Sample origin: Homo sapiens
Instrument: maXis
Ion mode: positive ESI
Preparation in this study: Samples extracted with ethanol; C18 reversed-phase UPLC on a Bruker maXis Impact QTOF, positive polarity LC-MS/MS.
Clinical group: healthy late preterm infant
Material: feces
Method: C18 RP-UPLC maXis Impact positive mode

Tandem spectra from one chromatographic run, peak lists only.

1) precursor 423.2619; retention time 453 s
# peak_mz|Height
89.063|33
106.993|15
133.089|29
134.987|110
152.999|480
154.001|18
162.983|339
163.986|18
171.009|13
180.994|999
181.997|42
199.005|154
237.058|43
255.069|16
311.134|11

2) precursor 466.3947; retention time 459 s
# peak_mz|Height
71.087|93
85.104|249
87.048|43
89.062|930
97.102|46
107.072|40
113.136|35
121.105|33
127.151|35
133.089|999
134.093|45
141.167|40
147.119|51
177.117|296
178.122|38
180.994|55
195.127|67
221.145|37
239.158|46
283.181|143
463.317|100
464.324|50

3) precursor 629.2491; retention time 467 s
# peak_mz|Height
89.062|44
133.089|113
163.077|16
177.116|65
189.021|19
261.115|257
262.119|51
285.286|20
287.093|31
319.201|18
329.309|18
335.197|19
409.134|290
410.139|53
507.210|108
508.211|38
611.486|27
612.490|17
626.415|23
627.396|17
627.455|30
629.251|999

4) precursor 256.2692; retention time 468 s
# peak_mz|Height
74.063|23
88.078|76
102.095|104
116.110|33
130.125|26
158.156|13
256.270|999

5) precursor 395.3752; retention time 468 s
# peak_mz|Height
81.073|251
95.088|278
97.104|149
105.071|310
107.089|228
109.103|219
117.073|301
119.088|232
131.089|315
133.104|493
135.120|145
145.104|999
147.120|607
157.105|228
159.120|830
161.137|307
173.134|245
199.152|268
213.167|193
241.203|155
255.216|156
395.376|947

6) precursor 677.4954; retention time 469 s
# peak_mz|Height
243.103|7
337.045|6
337.112|218
338.116|35
361.283|7
365.144|407
366.146|65
367.149|11
675.471|11
677.497|999

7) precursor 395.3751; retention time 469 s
# peak_mz|Height
81.072|309
93.072|136
95.088|420
105.072|264
107.088|169
109.104|302
117.072|120
119.089|180
123.118|121
131.089|347
133.103|482
135.119|197
145.104|958
147.120|498
157.103|294
159.120|999
161.135|228
171.122|136
173.136|236
199.154|255
213.166|221
395.373|663

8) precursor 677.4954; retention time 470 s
# peak_mz|Height
89.063|6
133.089|6
337.112|230
338.115|37
339.116|7
365.052|5
365.144|513
366.147|97
367.154|13
674.452|5
675.410|7
675.473|14
677.497|999

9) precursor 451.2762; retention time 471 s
# peak_mz|Height
89.063|24
133.088|28
133.103|30
139.078|21
175.116|25
205.164|121
207.179|18
215.150|50
229.163|76
233.159|96
234.161|21
245.199|22
247.178|40
337.112|18
395.217|77
435.334|74
436.344|35
449.260|36
449.312|28
451.277|999

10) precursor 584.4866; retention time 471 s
# peak_mz|Height
85.102|101
89.062|327
127.150|64
133.089|999
134.093|55
141.167|70
149.063|76
177.115|463
197.232|144
221.144|116
270.321|187
285.287|73
327.211|70
337.110|61
371.233|126
529.382|78
567.464|240
568.469|87
581.381|102
581.877|63
582.385|135
584.489|107

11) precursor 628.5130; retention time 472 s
# peak_mz|Height
85.104|126
89.062|725
128.154|108
133.088|999
149.062|102
177.116|775
197.230|215
221.145|97
261.117|161
285.282|140
317.184|129
327.208|101
409.135|97
415.260|180
611.495|221
625.047|162
625.431|99
626.417|136
626.906|120
628.516|231

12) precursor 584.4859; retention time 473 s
# peak_mz|Height
71.088|133
85.100|129
89.061|517
111.120|154
133.089|999
134.095|104
177.116|752
221.145|237
261.070|110
270.322|222
337.112|110
371.239|363
372.239|130
558.031|126
567.458|310
568.465|114
581.364|125
582.385|201
582.878|160
584.487|169

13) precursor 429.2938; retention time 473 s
# peak_mz|Height
105.035|84
119.086|62
125.062|179
125.099|285
131.087|50
133.103|51
149.063|53
149.135|58
151.079|583
163.152|49
169.091|60
179.073|491
180.078|153
197.085|463
198.084|65
207.068|132
215.027|94
225.081|999
226.083|120
247.243|50
427.317|479
427.348|958

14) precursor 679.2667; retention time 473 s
# peak_mz|Height
337.112|482
338.117|90
339.119|13
365.144|999
366.148|189
367.151|22
676.433|12
677.255|12
677.497|517

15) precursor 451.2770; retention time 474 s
# peak_mz|Height
89.063|45
109.104|25
123.123|39
131.087|28
133.087|26
143.075|24
149.059|28
155.112|24
205.165|27
233.160|51
239.153|39
395.212|104
435.353|32
449.276|25
449.323|29
451.276|999

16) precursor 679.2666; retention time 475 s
# peak_mz|Height
337.044|11
337.112|460
338.115|97
365.144|999
366.148|217
367.148|31
677.319|12
677.496|877

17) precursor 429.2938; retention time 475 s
# peak_mz|Height
109.102|52
125.099|91
135.082|58
151.080|93
179.079|74
197.083|113
225.083|147
301.152|61
427.259|98
427.349|999

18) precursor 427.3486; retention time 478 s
# peak_mz|Height
145.102|55
311.301|141
381.323|153
425.353|39
427.346|999

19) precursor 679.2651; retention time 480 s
# peak_mz|Height
133.088|26
337.040|12
337.111|430
338.115|107
339.118|10
365.057|14
365.143|999
366.147|187
367.149|28
677.492|316

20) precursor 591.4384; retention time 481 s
# peak_mz|Height
89.061|16
107.052|18
121.069|12
133.090|27
159.121|10
251.128|11
271.211|11
289.256|14
333.284|13
337.116|20
393.359|21
411.273|20
411.370|999
412.374|343
413.376|36
429.383|45
430.388|19
588.368|10
588.430|13
589.440|615
591.436|60

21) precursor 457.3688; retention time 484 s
# peak_mz|Height
95.089|20
121.103|38
133.103|27
137.136|19
149.136|28
161.135|28
173.134|34
175.153|45
187.150|44
189.169|25
193.161|36
215.145|58
233.164|21
403.346|32
419.333|23
421.355|355
422.355|122
437.347|124
438.348|22
439.365|129
440.368|51
455.358|999

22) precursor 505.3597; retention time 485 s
# peak_mz|Height
101.060|42
133.105|28
337.171|50
502.391|237
503.342|82
503.394|118
505.359|999

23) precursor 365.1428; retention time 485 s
# peak_mz|Height
243.102|51
319.201|48
326.307|33
337.212|423
338.212|40
355.225|73
365.142|999

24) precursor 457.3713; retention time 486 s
# peak_mz|Height
95.087|48
121.103|41
133.102|68
137.133|38
140.073|48
149.064|39
175.149|63
185.134|32
187.151|48
189.164|45
193.162|45
215.148|49
217.162|31
283.206|53
337.213|37
421.354|372
422.359|146
437.347|171
438.353|36
439.366|124
440.369|62
455.352|999

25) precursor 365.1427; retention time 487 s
# peak_mz|Height
105.036|27
243.102|34
319.201|37
337.212|228
355.224|45
365.143|999

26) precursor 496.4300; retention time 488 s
# peak_mz|Height
85.103|141
89.062|214
103.076|131
133.088|451
283.179|130
365.199|999
366.205|249
385.153|283
393.197|232
429.341|143
430.344|125
439.206|165
441.219|316
493.344|720
494.341|505
494.575|551

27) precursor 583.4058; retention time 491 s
# peak_mz|Height
117.091|27
133.089|30
175.134|19
331.223|19
337.109|32
389.252|22
580.397|24
580.901|21
581.296|17
581.405|27
583.405|999

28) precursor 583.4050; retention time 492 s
# peak_mz|Height
89.062|24
117.095|39
133.087|27
262.996|41
264.001|22
267.161|27
337.117|25
447.306|24
505.340|22
581.367|30
581.418|31
583.406|999

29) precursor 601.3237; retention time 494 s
# peak_mz|Height
159.023|14
177.032|26
179.072|115
241.030|14
259.039|147
260.044|15
315.103|362
316.106|55
443.189|33
445.205|18
471.185|100
472.190|19
489.196|15
499.253|114
500.257|24
501.268|44
527.249|151
528.252|40
545.260|158
546.262|43
599.429|17
601.324|999

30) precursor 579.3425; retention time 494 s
# peak_mz|Height
152.997|70
162.983|81
180.993|470
191.013|27
199.004|88
216.994|73
219.009|95
235.005|344
236.009|37
237.057|86
244.989|189
263.000|999
264.004|92
275.074|36
281.011|40
291.069|44
293.122|29
319.063|143
337.074|30
375.128|50
393.139|65
449.203|80

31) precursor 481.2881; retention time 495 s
# peak_mz|Height
425.229|105
443.361|56
479.342|124
481.286|999

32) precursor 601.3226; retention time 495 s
# peak_mz|Height
159.022|14
177.031|29
179.071|141
197.081|15
213.033|14
215.048|15
259.039|159
315.102|379
316.107|56
427.191|21
443.190|38
445.205|18
471.186|101
472.190|15
499.252|110
500.257|29
501.268|44
527.248|158
528.250|34
545.259|163
546.263|44
601.323|999

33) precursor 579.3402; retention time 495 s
# peak_mz|Height
152.997|50
162.983|77
180.993|469
191.014|26
199.004|86
216.994|69
219.009|90
235.004|353
236.009|30
237.057|90
244.989|170
263.000|999
264.004|73
275.072|23
281.012|36
291.067|40
293.120|41
319.064|143
337.077|24
375.128|61
393.140|42
449.203|62

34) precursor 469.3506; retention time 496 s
# peak_mz|Height
130.067|94
135.120|60
142.067|51
144.083|89
146.063|222
149.063|47
159.095|450
160.097|67
188.074|999
189.080|125
205.102|109
337.115|48
369.320|55
411.332|55
466.536|53
467.273|280

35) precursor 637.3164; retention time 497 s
# peak_mz|Height
147.119|50
189.168|17
227.053|11
239.051|23
295.116|14
337.031|166
338.031|21
355.041|14
393.093|258
394.094|50
395.102|12
469.127|54
525.190|253
526.193|71
527.198|14
581.144|19
581.253|999
582.256|321
583.256|61
637.317|409

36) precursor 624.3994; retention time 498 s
# peak_mz|Height
331.960|10
393.977|19
413.984|11
415.981|11
455.996|17
476.000|19
477.997|41
540.016|101
541.018|13
558.026|34
622.040|999

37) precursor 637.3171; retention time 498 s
# peak_mz|Height
147.119|82
189.167|17
227.052|10
239.051|52
260.995|12
295.116|24
337.029|264
338.032|30
393.093|366
394.098|64
395.098|11
449.154|13
469.127|63
470.132|16
525.189|322
526.194|79
581.160|22
581.253|999
582.257|338
583.261|62
637.317|357

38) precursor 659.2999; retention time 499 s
# peak_mz|Height
337.109|12
582.256|17
583.266|24
601.320|16
639.323|26
657.376|14
657.467|250
659.299|999

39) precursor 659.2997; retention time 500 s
# peak_mz|Height
337.112|36
583.261|34
656.449|44
657.465|486
659.301|999

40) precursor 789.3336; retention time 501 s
# peak_mz|Height
117.093|9
133.088|15
148.053|9
184.076|226
185.081|16
337.110|28
355.076|16
356.076|52
357.074|83
358.077|14
359.075|13
365.143|10
374.085|10
445.238|15
475.325|23
476.333|7
786.555|7
787.532|15
789.334|999

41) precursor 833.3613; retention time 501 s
# peak_mz|Height
184.075|68
356.072|57
357.073|45
358.072|39
365.146|32
829.536|74
829.592|28
830.546|64
833.358|999

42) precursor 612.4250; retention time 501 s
# peak_mz|Height
99.009|26
117.093|35
175.138|27
180.993|38
259.037|31
269.137|52
283.265|21
315.104|32
337.112|22
389.179|53
389.254|25
447.302|32
487.179|25
561.256|39
609.355|109
609.418|49
610.352|41
610.426|31
612.425|999

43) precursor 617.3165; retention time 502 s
# peak_mz|Height
179.071|83
259.039|133
269.140|207
275.033|79
315.103|207
331.097|76
331.960|109
333.114|72
351.964|76
389.176|76
393.975|176
413.989|120
415.979|112
455.994|173
475.999|204
477.998|355
540.016|904
558.028|341
561.251|102
614.440|172
615.448|101
617.317|999

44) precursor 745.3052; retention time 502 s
# peak_mz|Height
147.051|11
184.076|24
287.014|11
337.111|8
355.072|13
356.077|31
357.074|73
358.077|26
741.488|7
742.503|8
743.438|7
743.500|17
745.307|999

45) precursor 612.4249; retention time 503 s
# peak_mz|Height
117.092|20
175.136|17
180.994|23
259.037|14
269.141|23
283.271|40
315.100|27
317.176|20
371.242|20
389.260|15
409.127|13
447.305|14
448.307|11
561.249|28
609.346|104
609.417|36
609.938|13
610.352|56
610.429|15
612.426|999

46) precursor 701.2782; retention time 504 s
# peak_mz|Height
133.088|8
147.050|8
287.015|8
337.116|12
355.078|7
356.077|9
357.074|48
358.068|13
365.143|11
659.302|7
699.464|15
701.279|999

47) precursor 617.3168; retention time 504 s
# peak_mz|Height
179.071|113
259.039|129
269.140|184
275.033|71
315.101|261
316.109|69
331.960|95
389.181|148
393.978|147
413.980|86
415.977|105
455.995|140
476.003|186
477.996|247
487.174|75
540.015|742
558.026|258
561.251|125
613.938|77
614.442|146
615.441|86
617.316|999

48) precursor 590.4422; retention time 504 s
# peak_mz|Height
87.046|75
99.083|78
117.093|195
157.128|84
175.136|130
177.131|78
180.994|91
215.132|57
233.179|50
313.211|46
331.224|52
397.225|43
411.370|47
587.423|999
588.426|340
590.434|43

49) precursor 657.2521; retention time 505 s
# peak_mz|Height
233.075|13
337.112|16
338.113|29
339.116|41
340.116|18
357.075|35
654.394|15
654.504|17
655.464|41
657.251|999

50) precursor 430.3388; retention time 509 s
# peak_mz|Height
103.053|27
109.103|36
120.083|999
121.085|56
135.120|27
149.063|63
166.089|372
167.091|46
427.346|114
428.349|46

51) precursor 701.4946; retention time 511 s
# peak_mz|Height
310.285|53
337.115|44
365.144|44
698.462|32
699.427|32
699.489|38
701.491|999

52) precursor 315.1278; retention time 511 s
# peak_mz|Height
95.050|16
105.035|317
106.039|29
149.062|999
150.065|120
313.363|16

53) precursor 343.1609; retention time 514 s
# peak_mz|Height
105.035|999
106.040|55
163.077|758
164.081|63
306.319|44
324.332|180
325.335|62
339.227|44
341.269|59

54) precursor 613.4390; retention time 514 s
# peak_mz|Height
283.269|28
317.178|76
337.111|45
610.352|73
611.416|302
611.922|285
613.437|999

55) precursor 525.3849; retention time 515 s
# peak_mz|Height
163.116|33
211.100|66
522.602|71
523.368|291
525.387|999

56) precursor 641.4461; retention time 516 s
# peak_mz|Height
95.088|12
117.093|29
175.140|17
233.176|11
305.166|17
317.175|11
325.199|10
337.106|14
345.213|11
447.299|21
505.347|11
563.381|20
621.429|10
638.432|26
639.437|24
641.447|999

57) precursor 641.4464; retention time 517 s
# peak_mz|Height
117.093|31
157.108|12
175.132|10
233.183|18
313.206|15
331.215|9
337.109|10
447.300|13
563.386|10
621.429|11
638.447|12
639.444|19
641.447|999

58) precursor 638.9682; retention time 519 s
# peak_mz|Height
117.091|999
157.102|216
175.137|314
186.126|524
303.146|228
337.107|366
371.254|469
389.258|322
390.261|222
447.298|416
505.345|419
563.376|236
637.376|255
637.443|358

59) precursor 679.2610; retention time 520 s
# peak_mz|Height
243.103|10
337.111|515
338.113|102
339.118|15
365.141|999
366.144|242
367.148|31
676.513|12
677.367|12
677.400|15
677.459|31

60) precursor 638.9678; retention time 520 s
# peak_mz|Height
115.080|314
117.092|538
175.132|640
186.123|404
233.178|465
337.108|652
389.254|999
447.300|465
505.343|620
563.384|428
621.449|318
635.430|400
636.423|457
637.455|359

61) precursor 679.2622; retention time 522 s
# peak_mz|Height
243.106|11
337.109|419
338.112|76
339.112|14
365.141|999
366.145|195
367.146|29
677.445|28

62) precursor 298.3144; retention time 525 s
# peak_mz|Height
102.091|46
256.266|241
257.268|65
298.315|999

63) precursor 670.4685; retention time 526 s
# peak_mz|Height
117.093|55
186.125|17
447.295|18
505.343|25
563.393|18
667.459|42
667.524|79
668.426|25
668.521|25
670.466|999
